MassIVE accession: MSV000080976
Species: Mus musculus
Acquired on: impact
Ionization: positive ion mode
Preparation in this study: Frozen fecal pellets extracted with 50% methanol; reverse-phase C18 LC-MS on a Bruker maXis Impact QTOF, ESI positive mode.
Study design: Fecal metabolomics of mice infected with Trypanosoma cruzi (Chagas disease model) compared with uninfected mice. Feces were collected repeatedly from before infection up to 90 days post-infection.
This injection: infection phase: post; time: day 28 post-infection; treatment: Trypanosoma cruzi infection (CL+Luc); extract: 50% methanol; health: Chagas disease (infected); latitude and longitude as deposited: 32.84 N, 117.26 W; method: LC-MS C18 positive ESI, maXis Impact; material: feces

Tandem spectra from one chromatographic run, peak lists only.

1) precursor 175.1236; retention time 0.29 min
68.9890 | 2
70.0720 | 100
71.0578 | 3
71.0750 | 3
72.0887 | 2
83.0659 | 2
84.0869 | 5
87.0500 | 2
88.0840 | 2
98.0661 | 4
98.9829 | 2
101.0123 | 3
105.0126 | 2
113.0773 | 15
115.0300 | 2
116.0759 | 5
119.0242 | 3
124.0264 | 2
130.1028 | 20
131.0223 | 3
143.0262 | 3
158.0988 | 4
159.0812 | 3
175.1233 | 3

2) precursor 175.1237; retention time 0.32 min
70.0722 | 100
71.0565 | 3
71.0741 | 5
84.0517 | 2
84.0886 | 4
84.9661 | 6
88.9998 | 3
97.0835 | 3
98.0628 | 3
98.9824 | 5
101.0138 | 2
113.0761 | 14
116.0746 | 9
118.0440 | 2
119.0240 | 5
123.0180 | 3
128.0260 | 3
130.1020 | 27
131.0121 | 4
143.0232 | 2
145.0335 | 3
149.0188 | 3
158.0966 | 3
159.0807 | 2

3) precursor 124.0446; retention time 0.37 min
78.0407 | 45
79.0459 | 8
80.0561 | 62
84.9654 | 10
96.0507 | 29
122.0286 | 4
124.0447 | 100

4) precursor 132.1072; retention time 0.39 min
69.0765 | 15
70.0719 | 12
73.0725 | 6
84.0869 | 26
85.0160 | 7
85.0899 | 5
86.1022 | 100
112.0266 | 9

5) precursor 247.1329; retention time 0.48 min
70.0720 | 18
72.0877 | 45
84.0504 | 50
84.0867 | 39
85.0908 | 8
86.1034 | 100
91.0628 | 8
101.0131 | 14
110.9820 | 11
116.0762 | 31
116.9913 | 7
118.0931 | 14
119.0227 | 18
128.9917 | 10
129.0074 | 11
129.1064 | 7
130.0556 | 23
130.0934 | 11
131.0224 | 7
131.0625 | 7
132.1063 | 9
137.0493 | 11
138.1006 | 9
143.0223 | 14
147.0190 | 22
147.0847 | 8
148.0647 | 12
156.9843 | 15
161.0338 | 16
173.0343 | 9
175.1248 | 8
177.0294 | 15
181.1005 | 12
183.1187 | 14
186.1197 | 11
195.0413 | 19

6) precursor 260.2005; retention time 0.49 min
70.0716 | 12
82.0712 | 6
84.0502 | 27
84.0871 | 73
86.1027 | 100
113.0166 | 8
114.0603 | 6
125.0076 | 9
128.0732 | 6
129.0107 | 7
129.1081 | 11
130.0550 | 84
130.0911 | 28
131.0249 | 8
132.1079 | 65
144.0552 | 7
147.0180 | 8
147.0821 | 24
147.1172 | 18
149.0314 | 7
162.0658 | 10
168.1076 | 11
170.0845 | 9
177.0313 | 6
184.0773 | 6
186.0685 | 5
187.1132 | 15
193.0238 | 6
195.1185 | 25
200.1335 | 5
211.0291 | 6
213.0289 | 6
213.0491 | 6
213.1293 | 25
229.0414 | 18
231.0400 | 7

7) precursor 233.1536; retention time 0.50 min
69.0752 | 4
70.0709 | 10
72.0857 | 9
74.0667 | 5
84.0507 | 5
84.0862 | 16
84.9656 | 9
85.0892 | 5
86.1020 | 100
98.9829 | 13
100.0816 | 5
110.0767 | 16
110.9797 | 4
113.0155 | 5
116.0780 | 7
119.0238 | 6
120.0678 | 5
125.0730 | 6
128.0780 | 6
131.0235 | 8
132.1085 | 6
133.0396 | 13
136.0828 | 5
144.0702 | 4
146.0665 | 6
147.0204 | 5
151.0557 | 7
152.0729 | 7
170.0838 | 5
173.0336 | 6
177.0287 | 6
185.0447 | 5
187.0500 | 10
188.0981 | 6
196.0682 | 6
203.0583 | 4

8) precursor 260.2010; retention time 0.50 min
70.0723 | 6
84.0507 | 18
84.0873 | 69
86.1028 | 100
100.0288 | 4
101.0787 | 5
110.0673 | 3
113.0180 | 4
114.0591 | 4
116.0763 | 7
119.0255 | 3
128.0762 | 5
129.1077 | 8
130.0550 | 64
130.0921 | 30
131.0255 | 6
131.0609 | 4
132.1069 | 55
142.0558 | 10
143.0236 | 6
144.0552 | 7
147.0180 | 6
147.0809 | 18
147.1173 | 11
149.0360 | 6
162.0653 | 4
166.0768 | 3
168.1073 | 13
170.0847 | 7
187.1144 | 7
195.1177 | 26
196.1095 | 4
200.1304 | 3
211.0307 | 3
213.1286 | 18
229.0443 | 6

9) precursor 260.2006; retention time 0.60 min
69.0780 | 2
70.0711 | 3
72.0883 | 4
84.0510 | 19
84.0872 | 100
85.0910 | 5
86.1026 | 45
96.0884 | 2
102.0589 | 3
104.1128 | 2
110.0750 | 3
112.0808 | 3
114.0629 | 3
116.0750 | 5
125.0066 | 4
127.0918 | 2
128.0326 | 3
129.1088 | 8
130.0552 | 51
130.0911 | 15
131.0581 | 2
131.0904 | 2
132.1080 | 9
147.0819 | 12
147.1172 | 7
148.0662 | 6
168.1060 | 3
169.1041 | 2
170.0856 | 5
187.1103 | 3
195.1157 | 8
200.1315 | 5
213.1245 | 5
243.1737 | 5

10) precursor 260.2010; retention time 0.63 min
70.0731 | 4
84.0514 | 9
84.0871 | 100
85.0902 | 4
86.1027 | 45
87.1059 | 3
100.0271 | 3
102.0616 | 5
104.1125 | 2
110.0724 | 3
114.0602 | 3
125.0049 | 3
129.1080 | 12
130.0560 | 26
130.0923 | 16
131.0611 | 4
132.1052 | 5
143.1223 | 2
147.0814 | 9
147.1169 | 5
148.0646 | 7
161.0325 | 3
168.1068 | 2
182.1209 | 2
195.1158 | 5
197.1701 | 3
200.1320 | 6
213.1263 | 5
243.1727 | 5
254.0543 | 2
260.1999 | 2

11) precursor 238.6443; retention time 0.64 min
74.0677 | 4
83.0662 | 4
84.0531 | 6
84.0863 | 34
86.1025 | 22
91.0608 | 21
92.0613 | 7
95.0681 | 5
98.0650 | 5
102.0603 | 5
110.0769 | 13
119.0542 | 36
120.0580 | 6
123.0495 | 24
124.0490 | 6
126.0585 | 14
129.1079 | 11
130.0924 | 22
134.0609 | 4
136.0811 | 100
137.0844 | 6
139.0927 | 4
146.0633 | 11
147.0497 | 14
147.1198 | 6
150.0596 | 11
165.0589 | 16
166.0616 | 4
166.0920 | 4
171.0825 | 6
181.0644 | 4
182.0862 | 5
185.0448 | 4
189.0912 | 5
196.0988 | 4
203.0574 | 6

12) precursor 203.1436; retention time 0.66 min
69.0767 | 10
70.0721 | 14
82.0711 | 8
84.0889 | 22
86.1027 | 100
91.0613 | 5
96.0859 | 4
110.0787 | 5
116.0740 | 8
119.0548 | 4
120.0856 | 5
128.9908 | 6
129.1054 | 6
130.0916 | 12
156.9798 | 5
166.1289 | 9
174.9884 | 8
184.1413 | 5
184.9716 | 6

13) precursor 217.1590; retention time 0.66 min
70.0712 | 16
72.0880 | 20
74.0648 | 8
84.0519 | 14
84.0874 | 100
84.9657 | 5
85.0714 | 4
86.1022 | 13
101.0122 | 6
116.0767 | 14
129.1078 | 15
130.0915 | 43
131.0954 | 11
136.9359 | 8
147.0171 | 4
147.1179 | 14
154.9429 | 4
189.0142 | 5
200.1351 | 5

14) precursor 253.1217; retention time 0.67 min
84.0500 | 15
84.0871 | 32
86.1031 | 8
91.0577 | 11
102.0598 | 7
110.0295 | 6
110.0777 | 37
113.1128 | 15
118.0709 | 12
119.0534 | 19
120.0870 | 36
121.0880 | 9
123.0494 | 29
129.1087 | 21
130.0930 | 13
132.9620 | 8
136.0811 | 100
137.0500 | 19
137.0852 | 7
141.1078 | 10
144.0510 | 12
147.0489 | 14
147.1168 | 13
148.0496 | 7
149.0759 | 18
150.0615 | 7
161.0751 | 11
162.0821 | 12
163.0531 | 8
163.0967 | 6
165.0583 | 39
182.0861 | 22
195.1196 | 7
201.0246 | 8
219.0346 | 8
234.9572 | 22

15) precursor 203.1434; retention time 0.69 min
69.0751 | 7
70.0720 | 12
84.0871 | 41
86.1029 | 100
91.0597 | 9
98.9836 | 5
112.1178 | 6
120.0872 | 6
130.0931 | 11
136.0791 | 7
138.1322 | 7
147.1149 | 5
156.9814 | 7
166.1279 | 8
174.9901 | 13
175.1242 | 9
176.9881 | 6
177.9846 | 7
182.9857 | 6

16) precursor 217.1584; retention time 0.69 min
70.0714 | 22
71.0552 | 6
72.0875 | 100
73.0905 | 6
74.0689 | 13
84.0508 | 9
84.0876 | 83
84.9664 | 5
85.0930 | 6
86.1020 | 14
98.9777 | 6
101.0142 | 6
110.0760 | 8
112.0809 | 6
116.0758 | 31
119.0233 | 12
127.0163 | 6
128.1118 | 7
129.1061 | 20
130.0913 | 34
136.9345 | 7
147.0173 | 6
147.1184 | 13
171.0021 | 8
202.1019 | 9

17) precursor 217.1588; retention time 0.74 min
70.0717 | 11
72.0879 | 100
74.0670 | 6
84.0865 | 26
84.9656 | 5
86.1019 | 5
116.0744 | 9
118.0906 | 6
125.0736 | 3
128.1119 | 2
129.1066 | 6
130.0920 | 14
131.0892 | 3
147.1181 | 3
193.0063 | 3

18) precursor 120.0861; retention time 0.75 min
77.0453 | 25
91.0603 | 47
95.0554 | 23
102.0518 | 5
103.0602 | 100
104.0634 | 13
105.0508 | 66
106.0531 | 11
118.0703 | 9
120.0847 | 14

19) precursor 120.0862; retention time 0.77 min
77.0451 | 26
91.0608 | 49
92.0632 | 3
93.0679 | 2
95.0543 | 23
96.0573 | 3
102.0520 | 4
103.0600 | 100
104.0457 | 2
104.0627 | 12
105.0503 | 66
106.0541 | 3
118.0704 | 9
120.0864 | 15

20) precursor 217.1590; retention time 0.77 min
70.0717 | 6
72.0878 | 100
73.0913 | 5
84.0516 | 2
84.0879 | 19
86.1031 | 15
110.0754 | 5
116.0752 | 13
116.9943 | 2
118.0924 | 5
129.1071 | 8
130.0905 | 10
143.1261 | 2
146.0426 | 3
170.9993 | 3
189.0089 | 3

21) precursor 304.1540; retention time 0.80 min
70.0739 | 5
72.0878 | 17
84.0504 | 14
84.0865 | 26
86.1027 | 52
87.0610 | 6
96.0501 | 8
102.0607 | 8
104.0588 | 8
110.0762 | 100
111.0804 | 5
118.0928 | 7
120.0864 | 12
122.0760 | 9
124.0460 | 7
128.0760 | 8
129.1066 | 13
130.0912 | 15
133.0681 | 7
134.0505 | 6
136.0823 | 9
137.0514 | 7
140.0897 | 7
141.0694 | 17
143.1234 | 42
147.1165 | 10
156.0822 | 12
159.0816 | 42
173.1299 | 9
183.1204 | 8
187.0752 | 5
203.1062 | 5
233.1177 | 5
238.0065 | 24
256.0152 | 5
263.9096 | 12

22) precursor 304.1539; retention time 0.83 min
72.0872 | 15
83.0675 | 7
84.0519 | 10
84.0879 | 22
86.1023 | 23
88.0480 | 7
93.0512 | 11
96.0504 | 7
102.0598 | 16
104.0560 | 7
110.0774 | 100
111.0803 | 12
118.0913 | 10
120.0865 | 20
122.0762 | 10
129.1073 | 10
130.0909 | 22
134.0518 | 10
136.0796 | 8
137.0507 | 8
141.0702 | 17
143.1225 | 42
144.1288 | 6
147.1195 | 16
152.0741 | 6
156.0814 | 12
159.0815 | 10
162.0623 | 7
183.1198 | 10
187.0775 | 6
187.1146 | 7
219.9960 | 19
238.0061 | 22
256.0184 | 8
257.1453 | 6
263.9086 | 16

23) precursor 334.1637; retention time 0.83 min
70.0706 | 6
72.0864 | 18
74.0632 | 6
84.0887 | 8
86.1022 | 44
102.0605 | 6
105.0735 | 6
107.0543 | 10
110.0772 | 9
118.0939 | 7
120.0861 | 100
121.0885 | 50
126.0600 | 14
128.0796 | 8
128.1124 | 8
129.1086 | 14
130.0564 | 11
130.0909 | 10
131.0547 | 7
136.0830 | 6
141.0682 | 7
144.0692 | 10
150.0652 | 11
156.1085 | 7
159.0796 | 12
166.0922 | 39
167.0945 | 27
171.0811 | 9
171.1551 | 23
173.0941 | 7
173.1326 | 43
183.1192 | 6
189.0086 | 7
189.0899 | 22
201.1231 | 8
233.1180 | 11

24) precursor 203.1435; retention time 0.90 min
69.0774 | 5
70.0696 | 2
84.0871 | 8
86.1024 | 100
91.0566 | 3
110.0763 | 7
118.0719 | 3
119.0542 | 2
120.0861 | 7
130.0893 | 2
132.1077 | 30
136.0827 | 3
138.9682 | 4
156.9814 | 4
157.1380 | 3
158.9729 | 3
174.9899 | 12
184.9747 | 6

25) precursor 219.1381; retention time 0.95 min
60.0524 | 12
72.0874 | 67
84.0888 | 11
84.9652 | 5
86.1027 | 100
103.0601 | 8
110.0754 | 5
118.0914 | 6
120.0870 | 5
128.1139 | 8
130.0681 | 5
132.1062 | 40
136.0813 | 5
173.1345 | 13
174.9917 | 6
198.9342 | 5

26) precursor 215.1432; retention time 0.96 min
70.0724 | 43
72.0874 | 78
84.0869 | 13
84.9654 | 20
86.1028 | 8
110.0785 | 6
116.0761 | 100
117.0773 | 5
120.0858 | 5
121.0863 | 5
125.0773 | 4
130.0701 | 4
130.0918 | 6
158.9329 | 5
174.9909 | 6

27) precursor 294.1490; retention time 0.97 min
84.0493 | 14
84.0875 | 50
86.1030 | 6
101.0776 | 4
102.0598 | 5
103.0591 | 5
107.0549 | 6
110.0766 | 13
120.0857 | 100
121.0894 | 5
123.0506 | 6
129.1089 | 6
130.0558 | 28
130.0926 | 7
131.0568 | 8
136.0810 | 25
138.0596 | 3
147.0822 | 16
147.1178 | 8
148.0838 | 3
165.0619 | 7
182.0845 | 10
206.1218 | 21
207.1237 | 4
240.0694 | 4
274.1224 | 4

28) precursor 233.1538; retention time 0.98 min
74.0666 | 89
84.0868 | 14
86.1025 | 100
87.1042 | 8
110.0776 | 10
120.0846 | 5
124.1176 | 9
128.1138 | 4
130.0728 | 6
130.0935 | 6
132.0840 | 5
132.1063 | 43
133.0711 | 5
141.1463 | 4
142.1278 | 13
143.1303 | 4
158.9330 | 8
168.9806 | 6
169.1367 | 8
186.0812 | 4
186.9404 | 5
187.1473 | 13
198.9364 | 6
216.9432 | 20

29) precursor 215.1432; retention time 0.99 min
70.0728 | 29
72.0872 | 52
84.0858 | 9
84.9665 | 21
86.0966 | 5
110.0758 | 12
116.0763 | 100
117.0775 | 9
120.0882 | 7
129.1093 | 11
174.9904 | 6
184.9736 | 5

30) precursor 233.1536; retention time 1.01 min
69.0769 | 14
72.0893 | 4
74.0669 | 80
82.0720 | 3
84.0511 | 7
84.0873 | 10
86.1023 | 100
87.1060 | 5
93.0769 | 3
101.0760 | 4
116.0761 | 4
120.0874 | 3
124.1162 | 8
126.1313 | 4
128.1132 | 5
130.0706 | 7
132.0168 | 3
132.1080 | 39
140.0093 | 4
142.1286 | 21
169.1382 | 4
174.9883 | 4
187.1486 | 18
198.9348 | 12
216.9441 | 12
233.1521 | 5
